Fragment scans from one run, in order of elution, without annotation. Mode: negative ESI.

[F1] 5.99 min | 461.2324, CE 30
293.216(100)
275.201(93)

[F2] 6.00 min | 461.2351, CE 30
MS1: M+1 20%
293.210(98)
275.203(86)
161.025(100)
134.036(60)

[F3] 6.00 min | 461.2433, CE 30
293.212(100)
179.034(57)
175.038(41)
135.045(69)

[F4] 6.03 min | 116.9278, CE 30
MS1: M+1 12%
100.926(100)

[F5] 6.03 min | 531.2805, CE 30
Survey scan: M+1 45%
463.265(54)
461.254(100)
249.186(100)

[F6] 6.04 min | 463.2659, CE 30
463.269(100)
431.243(47)
179.037(54)
175.039(62)
151.944(17)

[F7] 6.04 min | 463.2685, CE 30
463.265(100)
431.247(32)
175.041(27)
135.043(36)
134.036(35)

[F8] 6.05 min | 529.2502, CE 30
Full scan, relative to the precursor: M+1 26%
461.255(100)
429.231(20)
135.046(15)

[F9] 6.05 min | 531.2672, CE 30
461.257(100)
269.747(16)
249.709(22)
249.186(92)

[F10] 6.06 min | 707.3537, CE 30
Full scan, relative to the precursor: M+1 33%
415.149(48)
397.136(100)
263.202(32)
235.082(21)

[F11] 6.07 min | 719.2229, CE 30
673.216(23)
615.212(19)
614.205(76)
415.146(71)
397.136(100)
275.203(64)
235.083(11)
125.022(8)

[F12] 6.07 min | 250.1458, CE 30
250.145(100)
205.124(15)

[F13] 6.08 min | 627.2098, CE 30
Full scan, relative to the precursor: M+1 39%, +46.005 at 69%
627.208(58)
551.194(100)
462.994(19)

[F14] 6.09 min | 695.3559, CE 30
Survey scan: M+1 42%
415.145(48)
397.137(100)
251.200(38)

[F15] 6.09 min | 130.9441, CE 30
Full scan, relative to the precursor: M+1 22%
100.933(100)

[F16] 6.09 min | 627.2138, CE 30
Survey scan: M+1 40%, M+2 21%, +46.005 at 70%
627.210(62)
551.193(100)
301.940(9)

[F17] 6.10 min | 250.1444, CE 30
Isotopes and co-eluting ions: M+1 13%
250.145(100)
234.113(17)

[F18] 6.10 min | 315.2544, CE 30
123.084(100)

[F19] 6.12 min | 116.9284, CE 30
100.925(100)

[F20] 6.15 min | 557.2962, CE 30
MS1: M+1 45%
275.202(100)

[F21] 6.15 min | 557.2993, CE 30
275.202(100)

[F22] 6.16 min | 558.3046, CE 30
276.207(100)
275.199(51)

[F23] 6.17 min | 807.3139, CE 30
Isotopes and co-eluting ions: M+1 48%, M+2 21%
130.944(100)
100.933(46)

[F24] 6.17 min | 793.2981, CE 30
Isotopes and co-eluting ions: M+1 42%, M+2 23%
116.928(100)

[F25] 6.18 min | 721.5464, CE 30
415.146(41)
397.136(100)
305.088(5)
287.078(3)
277.217(61)
253.092(3)
235.083(11)
179.056(5)
161.045(5)
143.035(4)
125.024(5)
119.035(4)
113.024(3)
101.024(4)

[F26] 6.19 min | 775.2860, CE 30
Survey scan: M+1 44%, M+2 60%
775.284(100)
739.263(35)
451.053(34)
387.162(32)

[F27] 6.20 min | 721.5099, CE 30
415.146(42)
397.136(100)
305.088(4)
287.078(4)
277.217(54)
253.093(3)
235.083(13)
179.056(5)
161.045(5)
143.035(4)
125.024(5)
119.035(5)
113.024(4)
101.024(5)

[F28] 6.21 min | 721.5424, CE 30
415.147(42)
397.136(100)
305.088(4)
287.078(4)
277.218(59)
253.093(3)
235.082(13)
179.056(6)
161.045(5)
143.035(4)
125.024(5)
119.035(5)
113.024(4)
101.024(5)

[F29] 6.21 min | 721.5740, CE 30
415.147(42)
397.136(100)
305.088(5)
287.078(4)
277.217(59)
253.093(3)
235.082(13)
179.056(6)
161.045(5)
143.035(4)
125.024(5)
119.035(4)
113.024(4)
101.024(5)

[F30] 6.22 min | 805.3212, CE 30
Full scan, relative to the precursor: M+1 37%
487.133(3)
136.371(3)
128.949(100)

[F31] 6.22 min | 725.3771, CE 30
401.145(100)
400.142(81)
399.139(56)
398.138(70)
397.139(36)
324.785(17)
278.220(35)
204.804(14)

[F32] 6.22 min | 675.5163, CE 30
415.147(40)
397.136(59)
305.089(3)
277.218(100)
253.093(5)
235.082(19)
221.068(3)
179.056(6)
161.045(6)
143.034(4)
125.024(11)
119.035(6)
113.023(5)
101.024(6)

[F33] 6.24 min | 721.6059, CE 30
415.146(42)
397.136(100)
305.088(4)
287.077(4)
277.217(59)
253.093(3)
235.083(14)
179.056(6)
161.045(5)
143.035(3)
125.024(5)
119.035(4)
113.024(4)
101.024(5)

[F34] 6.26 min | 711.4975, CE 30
675.365(7)
415.147(45)
397.135(100)
305.085(4)
277.217(38)
235.082(6)
179.056(6)
161.046(7)
119.034(4)

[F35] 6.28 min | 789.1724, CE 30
697.334(5)
675.365(4)
437.129(5)
397.135(18)
345.206(15)
130.944(20)
113.057(4)
112.985(100)
100.933(17)

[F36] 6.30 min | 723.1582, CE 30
417.151(38)
416.150(37)
415.147(27)
399.140(100)
398.140(91)
397.136(79)
279.224(28)
278.221(47)
277.218(60)
236.086(10)
235.082(20)
179.057(9)
161.045(8)
101.024(9)

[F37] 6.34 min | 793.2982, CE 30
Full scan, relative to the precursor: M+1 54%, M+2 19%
117.001(2)
116.991(2)
116.928(100)
114.934(1)

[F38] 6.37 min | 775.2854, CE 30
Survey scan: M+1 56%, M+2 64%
775.285(100)
739.271(77)
729.285(52)
451.056(29)
450.053(15)
447.181(31)
441.172(31)
431.029(24)
387.169(32)
303.018(30)
226.964(17)
116.929(26)

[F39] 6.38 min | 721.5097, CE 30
415.147(39)
397.136(100)
305.088(4)
287.077(4)
277.218(53)
253.093(3)
235.082(12)
179.056(5)
161.045(4)
143.035(3)
125.024(4)
119.035(4)
113.024(3)
101.024(4)

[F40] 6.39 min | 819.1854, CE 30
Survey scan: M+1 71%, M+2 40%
789.187(4)
757.143(11)
130.944(100)
100.933(51)
100.910(3)

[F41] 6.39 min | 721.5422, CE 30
415.146(40)
397.136(100)
305.088(4)
287.077(4)
277.217(58)
253.094(3)
235.082(12)
179.056(5)
161.045(5)
143.035(3)
125.024(4)
119.035(4)
113.024(4)
101.024(5)

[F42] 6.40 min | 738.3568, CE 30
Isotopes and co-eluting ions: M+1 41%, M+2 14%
540.792(100)

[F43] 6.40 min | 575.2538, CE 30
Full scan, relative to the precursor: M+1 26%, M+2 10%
575.254(100)
225.008(24)
148.991(3)

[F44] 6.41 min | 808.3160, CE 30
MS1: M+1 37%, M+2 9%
131.944(33)
131.024(3)
131.012(3)
130.944(100)
101.934(17)
100.999(2)
100.933(59)

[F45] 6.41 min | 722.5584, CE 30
416.150(33)
415.146(40)
398.140(81)
397.136(100)
278.221(53)
277.218(50)
236.086(5)
235.083(16)
179.056(8)
161.046(7)
143.035(6)
125.024(6)
119.035(7)
101.024(7)

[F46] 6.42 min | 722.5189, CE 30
416.150(31)
415.147(41)
398.139(82)
397.136(100)
305.088(5)
278.221(49)
277.217(46)
236.086(6)
235.082(16)
179.056(9)
161.045(6)
125.024(5)
119.034(7)
101.024(6)

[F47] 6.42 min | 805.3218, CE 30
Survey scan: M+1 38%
397.134(27)
128.949(100)
128.089(7)
116.929(50)

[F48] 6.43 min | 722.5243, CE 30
416.150(33)
415.146(38)
398.139(71)
397.136(100)
305.087(5)
278.221(52)
277.217(42)
236.086(6)
235.082(17)
179.056(7)
125.024(6)
119.035(5)
113.024(5)
101.024(7)

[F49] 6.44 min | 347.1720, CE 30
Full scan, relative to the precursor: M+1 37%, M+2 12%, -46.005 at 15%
301.165(53)
285.134(43)
217.072(100)

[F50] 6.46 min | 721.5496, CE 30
415.147(40)
397.263(4)
397.136(100)
305.088(4)
287.078(3)
277.217(53)
235.083(12)
179.056(6)
161.045(4)
143.035(4)
125.024(4)
119.034(3)
113.024(3)
101.024(4)

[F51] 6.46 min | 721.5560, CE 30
415.147(40)
397.136(100)
305.088(3)
287.078(4)
277.217(53)
253.093(2)
235.082(12)
179.056(6)
161.045(4)
143.035(3)
125.024(5)
119.034(4)
113.024(3)
101.024(4)

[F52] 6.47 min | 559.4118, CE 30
277.337(2)
277.218(100)
253.093(11)
161.045(1)

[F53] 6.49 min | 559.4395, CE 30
277.341(2)
277.218(100)
253.093(12)
161.045(2)

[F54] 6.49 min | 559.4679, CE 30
277.340(2)
277.218(100)
253.093(11)
161.045(1)

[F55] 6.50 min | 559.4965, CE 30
277.338(2)
277.218(100)
253.093(11)
161.045(2)

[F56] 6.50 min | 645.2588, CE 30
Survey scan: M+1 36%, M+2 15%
359.147(2)
165.761(2)
130.944(100)
100.933(91)

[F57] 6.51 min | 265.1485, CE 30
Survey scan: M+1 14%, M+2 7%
265.148(100)
243.713(34)

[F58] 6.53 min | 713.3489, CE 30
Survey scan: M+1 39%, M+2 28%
713.346(80)
415.145(45)
397.136(100)

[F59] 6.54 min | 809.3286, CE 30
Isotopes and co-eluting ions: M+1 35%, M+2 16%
237.783(3)
134.537(3)
130.944(100)
100.933(49)

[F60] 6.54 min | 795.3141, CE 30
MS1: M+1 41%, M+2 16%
116.928(100)

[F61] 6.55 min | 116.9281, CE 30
100.925(100)

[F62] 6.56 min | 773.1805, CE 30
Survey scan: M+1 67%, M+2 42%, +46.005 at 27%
130.944(100)
100.933(46)

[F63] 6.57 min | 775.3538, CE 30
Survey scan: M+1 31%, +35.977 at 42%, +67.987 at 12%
130.943(100)

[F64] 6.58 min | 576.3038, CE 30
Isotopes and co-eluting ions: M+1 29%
225.009(100)

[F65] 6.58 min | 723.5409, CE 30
415.147(39)
397.258(5)
397.136(100)
305.087(4)
287.077(3)
279.233(54)
253.093(3)
235.082(11)
179.056(6)
161.045(5)
143.035(3)
125.024(4)
113.024(3)
101.024(3)

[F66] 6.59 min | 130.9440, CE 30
100.933(100)

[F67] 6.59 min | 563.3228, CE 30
279.223(7)
278.221(100)
277.217(63)

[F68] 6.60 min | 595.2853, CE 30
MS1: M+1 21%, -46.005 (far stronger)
527.287(93)
277.316(19)
277.215(100)
249.061(50)

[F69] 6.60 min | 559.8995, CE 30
278.332(2)
278.322(1)
278.221(100)
277.319(4)
277.218(59)
254.097(6)
253.093(13)
179.056(1)
161.045(2)

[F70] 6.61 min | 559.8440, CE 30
278.332(3)
278.317(3)
278.221(100)
277.325(2)
277.311(2)
277.218(68)
254.096(6)
253.093(14)
235.081(1)
179.056(1)
161.044(2)

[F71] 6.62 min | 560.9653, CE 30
279.989(1)
279.330(1)
279.224(77)
278.322(4)
278.221(79)
277.720(1)
277.307(3)
277.218(100)
255.098(7)
254.097(9)
253.094(14)
180.060(2)
161.045(3)
137.961(1)

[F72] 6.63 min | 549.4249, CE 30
277.217(100)

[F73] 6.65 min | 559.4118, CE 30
277.335(1)
277.218(100)
253.093(11)
161.045(2)

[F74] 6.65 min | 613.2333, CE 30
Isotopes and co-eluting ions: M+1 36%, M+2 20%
577.211(29)
435.188(69)
387.164(29)
361.146(23)
316.997(15)
277.216(32)
250.962(17)
242.960(14)
226.969(15)
224.949(28)
208.954(19)
194.938(12)
116.928(100)
100.933(85)

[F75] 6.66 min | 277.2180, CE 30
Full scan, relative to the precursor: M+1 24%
177.366(100)

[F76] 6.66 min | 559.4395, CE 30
277.340(2)
277.218(100)
253.093(10)
161.045(2)

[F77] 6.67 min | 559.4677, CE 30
277.335(1)
277.218(100)
253.093(10)
161.046(1)

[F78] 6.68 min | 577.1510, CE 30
577.145(11)
299.045(23)
277.217(14)
243.018(9)
225.008(100)
206.997(11)
182.997(5)
164.986(25)
152.986(14)
148.991(8)
134.975(4)
125.024(7)
122.976(4)

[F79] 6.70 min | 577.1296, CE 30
299.044(24)
277.218(14)
243.018(9)
225.008(100)
206.997(11)
182.997(5)
164.986(26)
152.986(11)
148.991(9)
134.975(4)
125.024(7)
122.976(4)

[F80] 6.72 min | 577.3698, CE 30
577.370(5)
299.045(21)
277.218(13)
243.018(10)
225.008(100)
206.997(10)
182.997(5)
164.986(24)
152.986(13)
148.991(7)
134.975(4)
125.024(7)
122.975(4)

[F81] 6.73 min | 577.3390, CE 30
299.044(23)
277.217(13)
243.018(10)
225.008(100)
206.997(13)
182.997(6)
164.986(26)
152.986(13)
148.991(8)
134.976(4)
125.024(8)
122.975(5)

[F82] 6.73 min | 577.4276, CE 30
577.427(5)
299.044(22)
277.217(12)
243.018(9)
225.007(100)
206.997(11)
182.997(5)
164.986(24)
152.986(12)
148.991(8)
134.975(4)
125.024(8)
122.975(4)

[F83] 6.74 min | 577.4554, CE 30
577.452(7)
299.044(22)
277.217(15)
243.018(10)
225.008(100)
206.997(12)
182.997(6)
164.986(27)
152.986(15)
148.991(8)
134.975(4)
125.024(7)
122.975(4)

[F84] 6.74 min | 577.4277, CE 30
577.427(5)
299.045(24)
277.217(13)
243.018(10)
225.008(100)
206.997(12)
182.997(6)
164.986(27)
152.986(12)
148.991(9)
134.975(4)
125.024(7)
122.975(5)

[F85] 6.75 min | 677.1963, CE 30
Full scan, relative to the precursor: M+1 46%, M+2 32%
677.195(52)
577.214(39)
575.256(35)
559.201(38)
435.186(50)
290.929(66)
280.974(45)
279.235(53)
277.218(49)
225.007(58)
222.991(34)
156.961(63)
152.985(60)
116.928(100)

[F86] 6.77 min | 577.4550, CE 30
577.454(6)
299.044(22)
277.218(12)
243.018(10)
225.008(100)
206.997(11)
182.997(6)
164.986(29)
152.986(14)
148.991(9)
134.975(4)
125.024(6)
122.975(4)

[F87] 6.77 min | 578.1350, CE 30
300.048(11)
299.044(20)
278.221(12)
277.218(6)
243.018(9)
226.010(32)
225.008(100)
206.997(12)
182.997(6)
165.989(7)
164.986(27)
152.986(15)
148.991(9)
125.024(9)

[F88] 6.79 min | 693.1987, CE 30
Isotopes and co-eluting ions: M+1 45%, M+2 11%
693.201(100)
675.192(19)
657.177(94)
577.272(23)
524.901(11)
523.154(48)
514.144(53)
497.142(23)
382.990(17)
324.944(100)
290.938(18)
262.941(83)
225.007(19)
179.892(17)

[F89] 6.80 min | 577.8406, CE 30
300.048(11)
299.044(18)
278.221(10)
277.217(6)
243.018(12)
226.011(30)
225.008(100)
206.996(11)
165.989(5)
164.986(23)
152.986(11)
148.991(7)
125.024(7)
122.976(5)

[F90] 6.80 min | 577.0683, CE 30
299.045(22)
277.217(13)
243.018(10)
225.008(100)
206.997(11)
182.997(5)
164.986(23)
152.986(12)
148.991(7)
134.975(4)
125.024(7)
122.976(4)

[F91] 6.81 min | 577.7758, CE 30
300.048(9)
299.045(22)
278.221(11)
277.217(6)
243.018(10)
226.011(33)
225.008(100)
206.997(11)
182.998(5)
164.987(31)
152.986(10)
148.991(8)
134.975(5)
125.024(7)

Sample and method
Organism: Ipomoea batatas
Mass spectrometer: Shimadzu LCMS-9030
Run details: extract: 80% methanol; material: leaves; method: reversed-phase C18, negative mode, Shimadzu LCMS-9030 qTOF; strain: Bellevue; number: 3
Dataset: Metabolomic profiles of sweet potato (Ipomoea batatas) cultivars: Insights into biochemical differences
